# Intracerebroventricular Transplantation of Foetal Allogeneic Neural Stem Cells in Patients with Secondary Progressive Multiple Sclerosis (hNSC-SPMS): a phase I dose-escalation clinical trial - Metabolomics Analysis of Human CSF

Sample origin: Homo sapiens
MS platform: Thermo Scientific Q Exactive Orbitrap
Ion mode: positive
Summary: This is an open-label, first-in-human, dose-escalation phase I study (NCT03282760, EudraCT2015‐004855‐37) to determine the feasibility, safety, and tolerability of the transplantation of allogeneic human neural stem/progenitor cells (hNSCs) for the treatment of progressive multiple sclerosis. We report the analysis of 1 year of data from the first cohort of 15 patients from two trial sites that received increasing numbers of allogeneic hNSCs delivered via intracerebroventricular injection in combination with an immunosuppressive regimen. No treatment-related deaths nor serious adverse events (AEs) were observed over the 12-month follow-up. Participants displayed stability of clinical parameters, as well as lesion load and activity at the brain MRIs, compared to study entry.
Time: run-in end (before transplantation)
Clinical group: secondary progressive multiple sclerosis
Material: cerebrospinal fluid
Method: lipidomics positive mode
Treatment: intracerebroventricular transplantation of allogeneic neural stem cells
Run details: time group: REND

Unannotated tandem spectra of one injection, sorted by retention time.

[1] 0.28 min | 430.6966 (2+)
MZ intensity
80.949 999
82.946 163
138.906 138
140.904 49
196.865 152
198.862 117
254.824 64
256.821 65

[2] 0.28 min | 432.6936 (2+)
MZ intensity
80.949 743
82.946 292
104.993 999
128.954 70
138.907 77
140.904 77
186.995 599
196.865 82
198.862 160
200.859 35
256.821 74
268.998 82

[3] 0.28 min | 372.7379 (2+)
MZ intensity
80.949 999
82.946 184
91.058 66
138.906 206
140.904 114
196.865 166
198.862 167

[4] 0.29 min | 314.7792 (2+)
MZ intensity
80.949 999
82.946 232
138.906 66
140.903 36
196.865 42
198.862 58

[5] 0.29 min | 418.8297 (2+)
MZ intensity
80.949 999
104.993 289
128.954 54
138.906 61
162.951 55
186.995 47
196.865 62
220.910 258
244.954 97

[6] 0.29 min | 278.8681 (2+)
MZ intensity
80.949 999
104.993 87
138.907 42

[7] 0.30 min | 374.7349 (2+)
MZ intensity
80.949 999
82.946 460
128.954 472
138.906 150
140.903 214
142.901 30
196.866 57
198.862 197
200.859 82
256.820 38

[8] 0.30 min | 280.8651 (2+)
MZ intensity
80.949 999
82.946 418
104.993 128
140.904 34

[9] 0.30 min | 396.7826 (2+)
MZ intensity
62.983 34
80.949 999
82.946 268
104.993 121
138.907 96
140.904 55
196.866 89
198.862 107
220.910 167
222.906 75

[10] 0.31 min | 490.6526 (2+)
MZ intensity
80.949 545
82.946 40
104.993 999
128.954 275
162.951 72
186.995 679
244.954 406
256.821 30
268.998 230

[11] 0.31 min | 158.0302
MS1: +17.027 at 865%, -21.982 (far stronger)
MZ intensity
60.092 204
72.082 248
140.107 523
144.991 320
158.030 999

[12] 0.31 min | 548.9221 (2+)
MZ intensity
80.949 766
82.946 33
104.993 999
128.954 489
162.951 97
186.995 693
191.041 47
198.862 39
220.910 41
244.954 899
256.821 42
268.998 235

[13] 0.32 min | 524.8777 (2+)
MZ intensity
80.949 999
104.993 978
128.954 520
162.951 97
186.996 413
220.910 214
244.954 837
268.998 90
333.636 30

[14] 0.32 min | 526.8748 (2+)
MZ intensity
62.982 30
80.949 709
82.946 325
104.993 999
128.954 770
162.951 92
164.948 54
165.617 31
186.995 407
220.910 71
222.907 130
244.954 563
246.951 269
268.998 101

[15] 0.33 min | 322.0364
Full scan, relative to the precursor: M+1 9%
MZ intensity
80.948 37
104.993 56
158.030 999
240.033 56

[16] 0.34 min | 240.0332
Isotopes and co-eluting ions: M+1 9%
MZ intensity
80.949 84
82.946 34
158.030 999

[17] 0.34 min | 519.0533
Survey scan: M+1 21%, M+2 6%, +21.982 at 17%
MZ intensity
62.983 72
80.949 57
91.120 54
96.922 143
98.920 62
104.992 56
128.954 211
191.040 999
191.077 182
213.022 83
231.033 92
273.042 64
295.025 219

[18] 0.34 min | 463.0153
MZ intensity
62.983 83
70.012 32
80.949 37
91.058 88
98.920 74
104.993 61
128.953 192
135.003 999
144.927 39
162.067 34
167.056 55
217.004 33
223.064 101
225.043 38
279.931 32
299.061 139
359.027 47

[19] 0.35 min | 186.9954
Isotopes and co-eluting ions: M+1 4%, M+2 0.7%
MZ intensity
104.993 999

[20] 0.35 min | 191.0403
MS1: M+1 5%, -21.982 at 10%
MZ intensity
62.983 22
149.023 6
167.056 16
173.030 133
191.040 999

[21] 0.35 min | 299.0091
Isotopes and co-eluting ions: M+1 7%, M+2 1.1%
MZ intensity
104.993 35
135.003 999

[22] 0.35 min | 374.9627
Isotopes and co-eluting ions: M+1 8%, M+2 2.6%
MZ intensity
128.954 999

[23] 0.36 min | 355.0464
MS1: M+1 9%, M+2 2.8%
MZ intensity
62.983 60
91.058 71
128.954 45
191.040 999
191.076 180
231.033 56
285.008 51

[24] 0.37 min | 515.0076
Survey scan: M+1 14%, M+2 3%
MZ intensity
104.993 866
128.954 260
186.995 999
268.998 407

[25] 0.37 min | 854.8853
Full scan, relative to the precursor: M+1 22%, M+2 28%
MZ intensity
71.074 203
80.949 428
104.993 355
115.017 217
128.954 999
167.998 263
186.995 365
222.963 237
244.955 685
246.949 336
268.999 301
292.957 314
332.676 299
776.727 260

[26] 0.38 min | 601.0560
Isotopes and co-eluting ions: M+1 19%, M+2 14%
MZ intensity
123.077 220
128.953 891
191.040 999
191.077 344
285.917 203
295.025 619

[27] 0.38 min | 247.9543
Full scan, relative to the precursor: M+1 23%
MZ intensity
54.953 61
67.045 76
82.946 999
89.090 69
104.993 922
105.996 401
121.934 83
225.043 167
226.113 81

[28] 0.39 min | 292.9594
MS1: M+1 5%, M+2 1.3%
MZ intensity
128.954 999

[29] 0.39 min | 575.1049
MZ intensity
61.037 55
82.946 236
89.968 50
104.993 648
128.954 999
136.085 57
146.120 65
176.918 58
186.995 542
246.951 316
247.004 156
268.999 356
292.960 111
329.007 68
474.430 67
517.416 63
550.153 71
565.113 69

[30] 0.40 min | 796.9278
MZ intensity
55.924 382
99.953 367
128.954 999
186.995 599
244.954 455
246.950 442
247.880 381
260.158 416
268.997 524
292.961 794
339.998 423
462.784 439
776.852 435
